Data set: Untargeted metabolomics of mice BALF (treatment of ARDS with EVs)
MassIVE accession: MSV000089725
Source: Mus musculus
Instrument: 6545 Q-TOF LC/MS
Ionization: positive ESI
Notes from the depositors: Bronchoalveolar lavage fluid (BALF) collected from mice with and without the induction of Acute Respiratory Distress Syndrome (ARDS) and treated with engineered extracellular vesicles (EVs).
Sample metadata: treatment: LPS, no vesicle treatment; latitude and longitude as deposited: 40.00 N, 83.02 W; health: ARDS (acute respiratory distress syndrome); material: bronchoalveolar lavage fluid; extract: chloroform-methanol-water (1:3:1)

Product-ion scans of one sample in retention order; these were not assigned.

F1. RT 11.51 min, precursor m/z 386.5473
89.060 [52.25]; 111.059 [19.17]; 117.052 [15.21]; 124.081 [16.52]; 130.046 [27.32]
131.061 [100.00]; 133.086 [19.49]; 145.013 [8.25]; 188.101 [8.13]; 196.084 [32.28]
240.113 [15.83]; 271.132 [12.30]; 284.152 [9.61]; 337.171 [12.85]

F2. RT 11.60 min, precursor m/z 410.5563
58.043 [29.60]; 89.060 [100.00]; 90.065 [29.94]; 102.064 [19.62]; 111.043 [82.20]
112.039 [35.38]; 119.057 [34.53]; 133.088 [55.37]; 134.090 [24.89]; 144.074 [53.51]
175.053 [40.76]; 195.064 [30.90]; 232.130 [17.97]; 352.154 [18.23]

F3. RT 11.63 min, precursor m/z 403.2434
89.059 [1.98]; 133.087 [2.54]; 155.100 [1.87]; 177.114 [4.02]; 199.125 [2.80]
221.139 [4.10]; 243.154 [5.26]; 265.167 [4.16]; 287.182 [1.21]; 309.191 [0.89]
353.221 [0.87]; 374.240 [0.62]; 403.249 [100.00]

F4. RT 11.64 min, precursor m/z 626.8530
626.352 [100.00]; 626.854 [65.23]

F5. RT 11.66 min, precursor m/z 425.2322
67.017 [12.66]; 73.031 [13.27]; 89.060 [54.64]; 90.061 [7.22]; 111.043 [7.81]
133.056 [8.03]; 143.061 [16.85]; 175.053 [10.92]; 176.054 [7.86]; 195.062 [13.35]
215.060 [7.82]; 219.081 [18.97]; 288.152 [6.90]; 425.230 [100.00]

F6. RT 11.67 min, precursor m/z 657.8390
353.217 [3.39]; 554.933 [3.40]; 616.691 [3.46]; 626.175 [3.37]; 634.333 [45.02]
634.833 [20.04]; 635.334 [4.16]; 638.745 [3.43]; 639.784 [3.25]; 650.605 [3.30]
654.026 [3.33]; 655.187 [3.41]; 655.782 [3.75]; 657.841 [100.00]

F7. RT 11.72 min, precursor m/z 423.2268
73.065 [3.09]; 80.056 [2.93]; 89.060 [20.52]; 133.087 [8.58]; 144.070 [3.42]
155.097 [3.86]; 174.072 [2.37]; 177.113 [3.82]; 277.099 [1.83]; 365.148 [2.23]
393.216 [1.74]; 408.893 [2.46]; 409.226 [2.52]; 423.226 [100.00]

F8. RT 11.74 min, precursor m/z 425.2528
89.059 [0.93]; 111.044 [0.73]; 133.086 [1.75]; 168.106 [0.85]; 177.110 [1.04]
188.104 [0.89]; 199.125 [0.78]; 210.118 [0.69]; 243.151 [1.69]; 254.141 [1.81]
301.849 [0.67]; 364.693 [0.55]; 411.046 [1.02]; 425.253 [100.00]

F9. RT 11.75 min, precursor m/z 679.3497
145.013 [0.96]; 212.150 [0.60]; 321.179 [2.31]; 621.797 [2.60]; 644.106 [2.57]
644.210 [0.56]; 647.355 [1.12]; 656.348 [18.37]; 656.848 [10.66]; 670.300 [2.70]
676.935 [5.24]; 677.029 [0.95]; 677.423 [2.66]; 679.349 [100.00]

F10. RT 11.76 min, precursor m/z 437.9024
67.015 [1.18]; 71.048 [1.14]; 73.063 [1.63]; 89.059 [4.91]; 113.057 [1.39]
133.085 [1.64]; 166.084 [1.59]; 175.051 [1.26]; 210.106 [1.42]; 249.118 [2.08]
262.129 [1.33]; 284.134 [2.53]; 423.217 [3.01]; 437.902 [100.00]

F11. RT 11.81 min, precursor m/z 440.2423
73.029 [30.38]; 89.061 [42.40]; 133.086 [100.00]; 166.092 [33.63]; 177.114 [62.85]
188.105 [63.34]; 221.139 [48.22]; 232.132 [83.83]; 243.146 [34.09]; 254.143 [27.20]
301.844 [38.64]; 331.193 [53.60]

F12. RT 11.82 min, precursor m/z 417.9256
89.060 [1.94]; 115.072 [0.64]; 124.091 [0.98]; 133.086 [3.96]; 168.105 [1.33]
177.113 [4.21]; 199.126 [11.85]; 221.141 [9.20]; 243.151 [10.21]; 265.166 [3.14]
287.175 [1.84]; 331.703 [2.01]; 364.024 [0.67]; 417.926 [100.00]

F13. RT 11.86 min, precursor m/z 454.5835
198.097 [67.97]; 210.112 [20.19]; 264.135 [13.79]; 265.134 [26.87]; 265.162 [100.00]
265.242 [10.41]; 331.924 [11.50]; 447.911 [62.53]; 452.093 [10.38]; 452.403 [16.99]
453.024 [15.25]; 453.071 [21.49]

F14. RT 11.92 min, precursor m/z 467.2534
67.015 [1.16]; 89.060 [18.85]; 102.067 [1.07]; 133.086 [5.98]; 134.090 [1.11]
177.111 [1.53]; 221.132 [0.81]; 233.068 [0.77]; 288.066 [1.06]; 365.150 [1.27]
429.700 [1.07]; 438.232 [1.37]; 452.909 [3.43]; 467.253 [100.00]

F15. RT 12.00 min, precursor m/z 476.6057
89.057 [64.13]; 122.065 [64.87]; 133.087 [100.00]; 188.105 [59.96]; 206.778 [48.80]
235.797 [55.33]; 243.114 [73.94]; 254.146 [65.54]; 265.147 [61.68]; 287.170 [45.37]
298.160 [50.58]; 338.853 [52.73]; 469.937 [62.35]; 470.271 [51.72]

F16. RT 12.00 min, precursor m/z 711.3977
116.031 [1.29]; 133.084 [1.66]; 188.103 [0.89]; 221.138 [0.73]; 265.169 [0.68]
521.304 [1.08]; 594.420 [1.42]; 681.398 [3.26]; 681.903 [0.83]; 687.595 [1.51]
703.412 [1.31]; 707.482 [1.52]; 708.574 [0.89]; 711.396 [100.00]

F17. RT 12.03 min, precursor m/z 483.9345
177.114 [1.11]; 219.081 [0.91]; 221.137 [0.80]; 243.119 [0.90]; 243.159 [0.58]
287.174 [1.23]; 309.164 [1.14]; 310.178 [1.32]; 346.215 [0.96]; 449.277 [1.18]
450.466 [0.65]; 476.938 [0.77]; 477.248 [1.62]; 483.935 [100.00]

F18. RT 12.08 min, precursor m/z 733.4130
133.087 [0.79]; 240.114 [0.76]; 406.223 [0.72]; 419.111 [1.07]; 674.039 [1.79]
703.412 [1.62]; 703.915 [1.54]; 712.792 [1.72]; 729.261 [1.49]; 730.640 [1.74]
730.739 [2.04]; 731.562 [2.03]; 731.630 [1.76]; 733.411 [100.00]

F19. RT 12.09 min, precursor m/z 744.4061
83.059 [1.57]; 89.059 [1.09]; 571.454 [2.26]; 593.049 [1.24]; 667.120 [2.26]
710.583 [2.37]; 714.434 [5.93]; 714.939 [6.07]; 739.095 [2.33]; 739.237 [2.53]
741.831 [2.39]; 741.949 [2.69]; 742.152 [2.27]; 744.404 [100.00]

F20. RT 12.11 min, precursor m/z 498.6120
87.043 [41.13]; 89.061 [100.00]; 133.087 [48.23]; 154.068 [43.02]; 187.093 [47.53]
254.140 [62.94]; 301.826 [44.34]; 368.870 [56.57]; 408.747 [34.06]; 437.234 [33.87]
455.396 [35.33]; 462.935 [42.50]; 491.276 [41.16]; 492.274 [45.52]

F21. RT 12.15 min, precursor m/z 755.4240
89.062 [1.44]; 133.085 [0.94]; 210.120 [0.53]; 240.119 [1.03]; 350.177 [0.88]
495.780 [0.77]; 616.542 [1.25]; 696.964 [0.90]; 725.423 [3.37]; 725.925 [2.22]
752.509 [1.37]; 755.424 [100.00]

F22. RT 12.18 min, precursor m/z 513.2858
146.092 [1.59]; 155.065 [1.09]; 177.077 [1.10]; 188.099 [1.11]; 219.078 [1.43]
221.133 [0.59]; 232.125 [1.19]; 234.075 [0.76]; 286.823 [1.47]; 355.698 [0.63]
469.286 [0.78]; 506.614 [1.81]; 510.807 [0.60]; 513.288 [100.00]

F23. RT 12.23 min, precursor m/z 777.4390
145.020 [1.18]; 562.313 [0.97]; 689.218 [1.82]; 724.027 [1.86]; 747.433 [2.40]
747.941 [1.80]; 748.722 [1.81]; 748.782 [0.79]; 769.453 [1.03]; 771.164 [1.76]
773.603 [1.47]; 775.149 [1.86]; 775.493 [0.89]; 777.435 [100.00]

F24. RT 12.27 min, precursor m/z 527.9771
80.054 [1.17]; 89.059 [0.61]; 133.086 [1.09]; 155.097 [0.76]; 177.112 [0.53]
199.126 [0.53]; 221.141 [1.39]; 254.139 [0.64]; 265.159 [0.70]; 298.172 [0.56]
375.217 [0.87]; 463.287 [0.94]; 522.307 [0.72]; 527.979 [100.00]

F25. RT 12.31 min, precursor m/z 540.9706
144.080 [1.01]; 199.125 [1.74]; 221.133 [1.03]; 265.164 [1.36]; 308.030 [1.04]
520.652 [6.81]; 520.699 [2.15]; 520.987 [4.67]; 521.319 [3.59]; 521.977 [1.46]
525.948 [1.34]; 527.573 [1.07]; 535.311 [1.06]; 540.969 [100.00]

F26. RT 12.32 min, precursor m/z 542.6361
89.062 [1.43]; 228.116 [1.27]; 309.691 [1.48]; 331.213 [0.76]; 363.692 [1.08]
453.668 [0.76]; 520.148 [1.18]; 522.052 [1.19]; 526.616 [1.53]; 528.282 [0.81]
535.313 [1.53]; 535.643 [3.03]; 536.628 [1.11]; 542.640 [100.00]

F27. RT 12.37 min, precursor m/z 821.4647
117.093 [0.69]; 133.083 [1.07]; 145.009 [0.79]; 353.219 [0.76]; 746.159 [1.86]
791.465 [2.86]; 791.974 [0.97]; 802.273 [1.87]; 811.196 [1.86]; 813.476 [0.92]
819.239 [1.87]; 821.461 [100.00]

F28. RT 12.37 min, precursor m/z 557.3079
111.039 [0.81]; 242.124 [1.46]; 243.117 [1.22]; 276.158 [0.96]; 435.104 [0.61]
503.943 [0.81]; 510.222 [0.65]; 542.614 [0.65]; 549.988 [0.76]; 550.630 [0.62]
555.658 [0.66]; 557.312 [100.00]

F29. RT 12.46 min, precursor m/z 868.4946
846.781 [0.55]; 850.450 [0.55]; 857.974 [0.58]; 864.286 [0.53]; 865.154 [0.55]
866.440 [0.56]; 868.496 [100.00]

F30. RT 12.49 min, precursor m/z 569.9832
133.086 [2.95]; 240.118 [2.88]; 397.242 [2.00]; 517.754 [1.52]; 541.014 [1.68]
550.003 [7.41]; 550.342 [7.50]; 550.673 [1.37]; 564.355 [1.22]; 564.673 [5.66]
565.018 [1.69]; 565.161 [1.29]; 569.984 [100.00]

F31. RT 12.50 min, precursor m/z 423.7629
89.059 [1.78]; 102.064 [1.86]; 133.088 [5.78]; 146.093 [1.69]; 155.096 [1.64]
177.113 [5.69]; 199.126 [1.75]; 221.140 [8.61]; 243.155 [4.30]; 265.165 [4.71]
280.176 [3.27]; 298.185 [1.99]; 401.749 [1.70]; 423.762 [100.00]

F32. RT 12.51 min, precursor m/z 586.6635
221.108 [0.85]; 243.157 [0.67]; 309.193 [0.67]; 439.251 [0.94]; 536.995 [0.71]
565.333 [1.56]; 569.473 [1.15]; 579.320 [1.01]; 579.979 [2.15]; 580.005 [1.50]
580.321 [1.18]; 580.682 [0.82]; 581.003 [0.72]; 586.666 [100.00]

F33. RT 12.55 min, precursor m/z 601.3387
89.058 [1.29]; 144.075 [0.57]; 155.070 [0.89]; 327.202 [0.62]; 397.244 [0.59]
497.766 [1.39]; 571.549 [0.55]; 581.059 [0.58]; 594.311 [0.91]; 594.901 [0.54]
598.461 [1.59]; 599.354 [0.53]; 601.338 [100.00]

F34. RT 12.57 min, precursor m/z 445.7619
89.061 [32.65]; 133.086 [38.08]; 168.105 [33.33]; 177.113 [49.20]; 199.129 [61.26]
221.139 [97.86]; 243.153 [100.00]; 265.165 [51.36]; 294.852 [39.51]; 309.189 [86.80]
327.201 [27.04]; 419.261 [23.81]; 427.991 [22.65]; 441.262 [28.25]

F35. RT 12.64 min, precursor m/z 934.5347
933.903 [0.69]; 934.041 [2.17]; 934.181 [0.52]; 934.535 [100.00]

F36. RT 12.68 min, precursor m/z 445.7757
131.069 [2.00]; 168.105 [1.92]; 177.113 [6.77]; 199.124 [2.05]; 221.141 [10.27]
243.152 [5.69]; 265.164 [4.51]; 279.841 [4.42]; 309.192 [3.45]; 323.869 [3.05]
324.197 [2.29]; 371.229 [2.19]; 411.919 [2.98]; 445.777 [100.00]

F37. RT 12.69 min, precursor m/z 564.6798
89.059 [4.30]; 102.071 [3.08]; 133.085 [4.04]; 177.110 [1.33]; 221.143 [2.73]
243.147 [2.53]; 265.167 [1.44]; 287.180 [4.92]; 309.195 [3.21]; 338.867 [2.21]
353.224 [1.73]; 441.269 [1.68]; 442.273 [2.37]; 564.681 [100.00]

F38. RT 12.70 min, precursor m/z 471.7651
111.073 [1.61]; 133.085 [2.64]; 277.810 [1.77]; 309.193 [4.11]; 357.443 [1.86]
439.682 [1.72]; 456.777 [1.88]; 457.040 [3.14]; 466.761 [3.38]; 467.264 [2.38]
467.794 [10.65]; 468.039 [9.94]; 468.281 [2.11]; 471.764 [100.00]

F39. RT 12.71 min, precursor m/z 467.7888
89.061 [2.49]; 133.087 [2.78]; 155.101 [1.49]; 199.126 [4.13]; 200.130 [1.23]
221.142 [3.18]; 243.153 [6.30]; 265.165 [5.28]; 279.845 [2.18]; 287.183 [2.62]
309.190 [3.20]; 331.205 [1.79]; 441.277 [1.46]; 467.789 [100.00]

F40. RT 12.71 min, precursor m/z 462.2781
89.059 [5.17]; 133.087 [6.81]; 177.114 [2.79]; 188.106 [3.03]; 243.149 [2.72]
254.141 [1.73]; 265.165 [2.09]; 287.174 [2.23]; 301.845 [2.18]; 350.195 [1.80]
360.885 [3.77]; 457.033 [3.16]; 457.283 [3.46]; 462.277 [100.00]

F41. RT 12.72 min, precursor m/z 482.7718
67.015 [14.31]; 89.060 [100.00]; 90.062 [14.27]; 111.042 [12.31]; 131.062 [32.20]
133.086 [32.96]; 144.079 [14.20]; 146.071 [9.95]; 152.060 [19.07]; 166.086 [10.06]
175.088 [35.82]; 177.112 [24.35]; 188.108 [9.43]; 221.137 [9.95]

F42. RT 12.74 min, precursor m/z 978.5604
768.472 [0.80]; 950.327 [0.85]; 976.372 [0.78]; 978.562 [100.00]

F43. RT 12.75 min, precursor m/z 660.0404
573.447 [1.17]; 621.525 [1.16]; 639.698 [0.51]; 645.358 [2.05]; 653.027 [0.67]
653.356 [0.65]; 660.040 [100.00]

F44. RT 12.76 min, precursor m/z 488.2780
133.087 [4.02]; 199.129 [2.87]; 264.140 [2.12]; 277.819 [3.36]; 307.169 [2.35]
473.277 [3.20]; 473.533 [2.06]; 483.040 [2.15]; 483.257 [2.39]; 483.810 [2.33]
484.291 [2.33]; 484.545 [3.09]; 484.771 [1.83]; 488.280 [100.00]

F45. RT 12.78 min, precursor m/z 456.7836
73.068 [2.51]; 102.069 [2.46]; 124.081 [2.49]; 146.095 [2.33]; 167.035 [1.99]
221.139 [5.92]; 235.819 [2.04]; 243.152 [4.30]; 279.839 [2.36]; 287.185 [3.90]
295.185 [1.99]; 309.190 [5.59]; 309.856 [2.67]; 456.783 [100.00]

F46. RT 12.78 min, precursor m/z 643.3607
89.059 [1.88]; 133.086 [2.75]; 233.125 [2.09]; 539.690 [1.78]; 623.717 [3.83]
624.043 [2.59]; 626.357 [2.19]; 636.343 [2.02]; 638.164 [2.64]; 638.815 [2.69]
639.064 [2.62]; 640.625 [2.63]; 641.208 [2.94]; 643.362 [100.00]

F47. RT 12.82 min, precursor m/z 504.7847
89.060 [3.57]; 144.077 [1.61]; 175.095 [1.78]; 177.110 [2.17]; 293.159 [2.13]
475.815 [1.91]; 489.795 [2.78]; 490.039 [5.07]; 490.290 [5.54]; 490.559 [2.58]
492.770 [1.99]; 493.763 [5.04]; 500.802 [2.86]; 504.786 [100.00]

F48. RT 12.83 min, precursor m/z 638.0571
89.059 [2.30]; 102.068 [1.19]; 133.085 [2.30]; 177.113 [3.15]; 243.151 [1.56]
287.175 [1.00]; 375.234 [1.46]; 439.261 [1.10]; 463.287 [1.25]; 544.007 [1.05]
547.283 [1.80]; 559.679 [1.30]; 602.698 [1.14]; 638.058 [100.00]

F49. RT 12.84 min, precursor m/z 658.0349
89.060 [2.43]; 144.078 [2.24]; 309.196 [1.93]; 549.300 [1.95]; 574.609 [2.92]
633.703 [1.89]; 638.053 [2.49]; 638.714 [2.65]; 650.688 [2.08]; 652.717 [4.87]
654.611 [2.93]; 655.379 [2.94]; 655.706 [2.85]; 658.036 [100.00]

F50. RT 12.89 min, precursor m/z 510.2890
133.088 [2.66]; 177.113 [2.75]; 233.785 [2.45]; 314.864 [2.71]; 462.014 [2.42]
478.856 [2.61]; 495.298 [4.01]; 497.948 [2.66]; 505.517 [2.20]; 505.542 [3.26]
506.298 [5.20]; 506.551 [3.54]; 506.792 [3.62]; 510.289 [100.00]

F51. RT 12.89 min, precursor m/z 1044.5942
1043.183 [0.51]; 1043.629 [0.70]; 1044.104 [3.50]; 1044.600 [100.00]

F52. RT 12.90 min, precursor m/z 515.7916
133.087 [5.77]; 210.118 [3.53]; 243.148 [2.62]; 254.145 [2.09]; 266.168 [3.31]
413.754 [2.59]; 456.497 [2.97]; 500.809 [5.30]; 501.291 [4.94]; 511.492 [2.71]
511.812 [8.39]; 512.062 [11.13]; 512.531 [3.31]; 515.791 [100.00]

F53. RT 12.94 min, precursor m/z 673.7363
89.060 [7.92]; 133.087 [8.76]; 177.110 [5.16]; 531.679 [4.16]; 636.601 [3.96]
665.404 [3.98]; 666.378 [4.06]; 666.506 [4.48]; 667.727 [6.00]; 668.924 [4.63]
669.766 [4.27]; 670.424 [4.02]; 671.838 [4.04]; 673.737 [100.00]

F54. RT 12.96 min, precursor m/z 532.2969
89.059 [2.05]; 124.084 [1.94]; 131.058 [2.66]; 133.088 [1.89]; 210.119 [2.09]
243.146 [2.72]; 285.917 [2.02]; 429.715 [1.90]; 521.290 [2.80]; 521.547 [2.45]
523.544 [1.94]; 527.554 [2.82]; 528.315 [6.45]; 532.297 [100.00]

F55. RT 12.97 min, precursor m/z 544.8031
58.043 [2.12]; 67.015 [2.58]; 89.060 [11.17]; 111.044 [5.33]; 133.087 [9.03]
144.077 [2.43]; 146.096 [2.18]; 175.055 [3.04]; 188.098 [3.11]; 523.043 [3.48]
533.792 [2.57]; 534.298 [2.83]; 536.291 [3.10]; 544.804 [100.00]

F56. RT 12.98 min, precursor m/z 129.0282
79.012 [4.01]; 79.035 [0.51]; 84.958 [12.60]; 84.985 [0.90]; 97.003 [23.28]
97.100 [7.56]; 100.073 [0.77]; 100.931 [7.17]; 100.952 [1.85]; 115.012 [0.87]
129.030 [100.00]

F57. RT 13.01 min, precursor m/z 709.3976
687.349 [3.70]; 687.717 [3.74]; 694.716 [5.97]; 698.500 [3.72]; 702.594 [3.69]
704.155 [7.12]; 705.654 [3.71]; 706.044 [4.04]; 706.643 [3.85]; 707.376 [3.75]
707.493 [4.23]; 707.581 [7.58]; 707.663 [4.79]; 709.399 [100.00]

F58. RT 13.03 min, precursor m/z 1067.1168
1056.170 [0.73]; 1067.115 [100.00]

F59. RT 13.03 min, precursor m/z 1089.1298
649.066 [0.79]; 1089.130 [100.00]

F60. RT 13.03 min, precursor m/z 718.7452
59.049 [0.80]; 149.098 [0.62]; 219.118 [0.64]; 265.129 [0.82]; 588.964 [1.30]
665.772 [1.11]; 692.941 [0.93]; 707.076 [1.92]; 712.746 [1.05]; 715.952 [2.12]
718.747 [100.00]

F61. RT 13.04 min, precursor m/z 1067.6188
1063.284 [2.24]; 1067.621 [100.00]

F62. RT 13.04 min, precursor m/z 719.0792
89.057 [1.09]; 131.071 [0.80]; 188.098 [0.73]; 585.354 [1.28]; 689.742 [0.58]
714.276 [0.85]; 717.168 [1.99]; 719.080 [100.00]

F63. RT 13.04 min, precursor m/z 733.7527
89.062 [1.35]; 345.871 [0.61]; 620.353 [0.52]; 689.735 [0.55]; 701.098 [0.53]
711.430 [1.30]; 733.753 [100.00]

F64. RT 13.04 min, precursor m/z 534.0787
89.060 [1.68]; 133.087 [3.78]; 146.094 [3.10]; 177.112 [2.46]; 199.124 [2.03]
221.143 [3.26]; 243.154 [2.48]; 280.169 [1.65]; 309.196 [3.34]; 323.868 [2.14]
353.212 [1.66]; 419.255 [1.55]; 500.304 [1.61]; 534.078 [100.00]

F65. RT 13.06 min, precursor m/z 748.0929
254.139 [0.80]; 380.993 [0.74]; 672.798 [0.78]; 690.768 [0.97]; 694.498 [0.52]
728.551 [1.60]; 733.022 [1.50]; 742.085 [0.56]; 748.093 [100.00]

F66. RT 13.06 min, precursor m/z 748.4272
89.061 [0.92]; 177.111 [1.26]; 209.118 [0.75]; 558.759 [0.81]; 652.738 [0.78]
734.466 [1.67]; 735.776 [0.52]; 743.419 [1.30]; 746.317 [1.63]; 746.760 [1.68]
746.881 [2.05]; 748.429 [100.00]

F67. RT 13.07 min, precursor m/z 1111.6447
1109.868 [1.85]; 1111.643 [100.00]

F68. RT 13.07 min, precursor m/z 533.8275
89.059 [2.54]; 133.086 [3.17]; 146.093 [3.44]; 199.127 [2.12]; 280.176 [3.59]
287.180 [2.23]; 309.196 [6.14]; 331.200 [2.68]; 353.217 [2.60]; 419.254 [3.27]
456.289 [3.39]; 470.953 [2.68]; 500.310 [3.47]; 533.826 [100.00]

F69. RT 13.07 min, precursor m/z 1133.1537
1055.673 [0.66]; 1133.154 [100.00]

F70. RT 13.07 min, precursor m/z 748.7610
81.001 [1.41]; 638.038 [0.84]; 638.341 [0.80]; 656.606 [0.90]; 727.327 [1.78]
733.403 [0.90]; 743.764 [2.01]; 748.761 [100.00]

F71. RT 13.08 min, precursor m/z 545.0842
124.080 [1.87]; 133.085 [1.43]; 221.137 [2.34]; 243.150 [4.11]; 257.054 [1.80]
265.164 [5.60]; 323.865 [1.69]; 324.198 [1.84]; 382.903 [1.85]; 397.245 [1.83]
441.275 [1.34]; 485.656 [1.98]; 493.256 [1.94]; 545.085 [100.00]

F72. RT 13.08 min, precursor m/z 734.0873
135.091 [0.91]; 462.775 [1.04]; 710.315 [1.92]; 717.994 [1.99]; 718.047 [1.95]
719.068 [2.12]; 722.190 [1.60]; 724.893 [1.93]; 726.408 [1.93]; 726.474 [1.76]
729.721 [1.94]; 730.433 [1.96]; 731.224 [1.96]; 734.087 [100.00]

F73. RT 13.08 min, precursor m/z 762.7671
632.708 [0.55]; 650.322 [1.64]; 655.425 [1.83]; 724.930 [0.56]; 734.752 [1.72]
739.038 [0.53]; 743.046 [1.25]; 751.100 [0.70]; 753.364 [0.56]; 759.690 [1.70]
760.587 [1.69]; 762.767 [100.00]

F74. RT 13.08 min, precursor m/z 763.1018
475.181 [1.05]; 740.277 [1.42]; 747.070 [0.80]; 759.816 [1.40]; 759.890 [3.12]
759.971 [2.05]; 760.645 [1.46]; 761.421 [1.41]; 763.102 [100.00]

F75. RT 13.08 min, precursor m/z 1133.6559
112.050 [1.80]; 674.822 [0.86]; 1093.838 [2.04]; 1131.411 [1.98]; 1132.081 [1.25]
1133.656 [100.00]

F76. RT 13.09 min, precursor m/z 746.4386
133.084 [2.00]; 423.266 [1.84]; 493.470 [2.52]; 544.310 [1.85]; 560.449 [2.19]
560.491 [0.80]; 645.784 [2.12]; 726.635 [2.60]; 741.045 [2.54]; 743.513 [2.52]
743.861 [2.54]; 744.140 [2.57]; 744.810 [1.93]; 746.438 [100.00]

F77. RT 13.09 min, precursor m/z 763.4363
598.055 [1.60]; 601.979 [1.96]; 617.781 [1.12]; 629.016 [1.26]; 668.726 [1.48]
719.112 [1.94]; 723.113 [1.97]; 748.019 [1.38]; 748.433 [1.13]; 755.281 [1.93]
761.570 [2.04]; 761.869 [1.57]; 763.435 [100.00]

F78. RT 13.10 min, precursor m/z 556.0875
177.112 [2.16]; 199.127 [2.85]; 213.137 [2.22]; 221.138 [2.67]; 243.150 [4.26]
265.164 [4.19]; 276.149 [1.31]; 287.174 [1.47]; 303.126 [1.40]; 364.722 [1.73]
374.733 [2.10]; 544.542 [1.57]; 545.819 [1.28]; 556.089 [100.00]

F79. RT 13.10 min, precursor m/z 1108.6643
60.080 [0.91]; 113.081 [1.08]; 851.912 [2.79]; 914.560 [1.18]; 917.580 [1.37]
1100.649 [0.65]; 1103.147 [2.83]; 1105.887 [2.82]; 1106.008 [1.86]; 1106.140 [2.96]
1106.817 [0.96]; 1108.663 [100.00]

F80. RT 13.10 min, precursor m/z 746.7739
81.035 [2.48]; 87.041 [1.54]; 338.856 [2.49]; 671.174 [2.56]; 714.689 [2.55]
739.263 [2.19]; 741.095 [2.53]; 742.124 [1.89]; 743.781 [5.01]; 744.575 [2.52]
744.822 [2.49]; 744.934 [5.14]; 745.026 [3.14]; 746.774 [100.00]

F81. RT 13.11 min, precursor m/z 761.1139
686.009 [2.28]; 719.052 [2.37]; 723.859 [2.35]; 731.403 [1.47]; 739.438 [1.57]
740.781 [1.09]; 744.743 [2.34]; 747.036 [1.30]; 755.272 [1.74]; 756.261 [1.80]
757.913 [1.95]; 758.065 [2.32]; 758.708 [2.34]; 761.115 [100.00]

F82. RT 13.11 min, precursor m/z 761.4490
89.059 [2.74]; 175.095 [1.24]; 279.821 [2.40]; 580.261 [1.22]; 746.063 [1.90]
747.565 [2.49]; 752.449 [2.21]; 756.118 [1.56]; 757.415 [1.42]; 758.026 [2.46]
758.418 [1.96]; 758.603 [2.68]; 759.344 [2.42]; 761.448 [100.00]

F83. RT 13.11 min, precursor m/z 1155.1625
99.060 [0.70]; 668.526 [0.84]; 720.865 [0.51]; 1102.637 [0.62]; 1147.008 [0.94]
1149.367 [0.53]; 1153.217 [1.37]; 1153.331 [1.61]; 1155.167 [100.00]

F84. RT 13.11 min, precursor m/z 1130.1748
575.760 [1.52]; 576.793 [0.65]; 837.772 [2.68]; 1013.700 [0.68]; 1090.586 [0.58]
1115.355 [1.66]; 1118.305 [2.63]; 1118.443 [0.50]; 1123.479 [0.60]; 1126.653 [1.29]
1127.165 [0.71]; 1130.174 [100.00]

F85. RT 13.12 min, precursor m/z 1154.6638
272.233 [1.04]; 942.330 [1.77]; 975.264 [2.08]; 975.514 [2.03]; 976.232 [1.27]
984.812 [1.49]; 1041.697 [0.87]; 1144.499 [0.64]; 1149.982 [0.52]; 1152.449 [0.62]
1154.667 [100.00]

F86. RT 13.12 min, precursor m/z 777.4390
560.569 [1.03]; 632.053 [1.48]; 686.061 [2.19]; 718.689 [2.12]; 766.068 [2.10]
771.031 [1.19]; 772.777 [2.14]; 773.814 [1.43]; 774.034 [2.21]; 774.406 [2.31]
775.286 [1.33]; 775.495 [1.93]; 775.786 [2.14]; 777.443 [100.00]

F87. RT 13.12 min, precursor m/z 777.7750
51.022 [1.64]; 506.516 [1.14]; 554.164 [1.66]; 602.823 [1.12]; 659.226 [1.71]
712.164 [1.70]; 742.232 [1.69]; 764.781 [1.71]; 771.546 [1.73]; 772.789 [1.65]
773.016 [1.37]; 774.385 [2.27]; 774.421 [2.76]; 777.777 [100.00]

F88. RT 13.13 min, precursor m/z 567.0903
124.080 [1.94]; 133.087 [2.33]; 155.100 [1.76]; 177.114 [1.61]; 243.152 [1.87]
338.411 [1.96]; 456.275 [1.71]; 485.300 [1.36]; 518.297 [2.08]; 544.819 [1.55]
545.123 [1.81]; 547.334 [1.63]; 558.286 [2.32]; 567.092 [100.00]

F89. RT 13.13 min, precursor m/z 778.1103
149.093 [1.01]; 674.977 [0.85]; 724.509 [1.03]; 754.532 [1.38]; 762.749 [1.11]
763.416 [0.96]; 769.215 [1.13]; 770.621 [1.82]; 771.319 [1.90]; 772.499 [1.84]
773.907 [1.37]; 775.952 [3.07]; 776.429 [1.95]; 778.108 [100.00]

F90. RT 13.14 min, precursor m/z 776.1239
232.127 [1.85]; 265.132 [1.47]; 426.908 [2.00]; 687.560 [2.17]; 723.308 [2.23]
756.090 [1.22]; 760.335 [1.55]; 768.020 [2.19]; 769.393 [2.19]; 770.433 [2.38]
773.311 [2.17]; 773.607 [2.17]; 773.781 [1.84]; 776.124 [100.00]

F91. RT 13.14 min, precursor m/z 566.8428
133.086 [3.25]; 155.102 [1.62]; 177.113 [4.57]; 188.107 [1.85]; 199.131 [1.94]
221.137 [7.43]; 243.154 [3.72]; 254.140 [1.77]; 279.843 [2.15]; 456.249 [1.75]
485.553 [2.35]; 544.672 [1.51]; 562.291 [1.56]; 566.837 [100.00]
